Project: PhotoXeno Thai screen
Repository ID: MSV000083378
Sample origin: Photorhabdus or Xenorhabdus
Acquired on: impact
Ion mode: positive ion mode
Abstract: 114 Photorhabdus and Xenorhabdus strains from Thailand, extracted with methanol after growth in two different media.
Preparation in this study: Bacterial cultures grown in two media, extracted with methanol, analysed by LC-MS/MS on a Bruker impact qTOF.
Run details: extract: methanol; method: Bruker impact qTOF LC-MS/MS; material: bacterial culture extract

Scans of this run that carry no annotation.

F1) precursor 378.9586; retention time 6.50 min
129.101	54
296.882	95
297.217	45
331.724	18
362.285	18
371.290	100
371.792	37
373.291	22
374.959	23
378.961	96

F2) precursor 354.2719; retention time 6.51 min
95.084	11
126.090	21
129.101	11
309.745	13
322.753	14
327.265	37
327.766	13
331.760	19
349.278	100
349.779	30

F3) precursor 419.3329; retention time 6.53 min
100.111	100
128.106	34
142.085	11
156.101	50
185.165	11
213.160	11
227.176	9
340.259	33
354.275	15
419.336	14

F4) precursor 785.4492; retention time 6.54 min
129.101	11
147.112	11
159.092	11
260.197	19
312.134	19
395.171	17
413.182	25
508.255	9
526.267	10
785.452	100

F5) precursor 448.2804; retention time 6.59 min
100.110	95
104.052	63
114.090	43
129.102	82
130.085	64
142.086	41
147.113	74
170.154	100
326.245	38
448.284	58

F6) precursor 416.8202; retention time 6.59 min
100.111	100
112.086	8
114.091	17
128.106	26
142.085	26
156.102	40
199.180	11
227.176	11
340.260	20
354.275	24

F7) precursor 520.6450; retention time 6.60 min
102.067	31
124.080	38
133.085	100
146.093	17
155.098	31
177.112	58
221.139	26
265.164	17
435.842	39
436.341	18

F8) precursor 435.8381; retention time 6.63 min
129.101	20
130.085	4
147.112	4
257.198	8
275.208	5
312.289	5
403.303	3
426.836	17
427.336	8
435.842	100

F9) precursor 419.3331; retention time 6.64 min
100.111	100
114.091	29
128.106	56
142.086	48
156.101	84
199.180	28
227.175	31
340.259	56
354.275	33
419.336	22

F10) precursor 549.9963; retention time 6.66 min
124.079	32
133.085	77
155.098	41
177.112	50
221.138	29
269.185	50
329.182	36
435.842	100
436.343	57
547.349	41

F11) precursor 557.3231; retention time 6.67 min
102.066	27
124.081	43
133.085	100
166.090	28
177.112	56
188.102	25
199.124	23
221.140	33
428.836	26
435.844	34

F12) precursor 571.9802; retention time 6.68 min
124.079	37
133.085	100
144.076	42
166.090	38
177.112	62
188.104	33
210.116	33
221.138	30
232.129	23
571.985	27
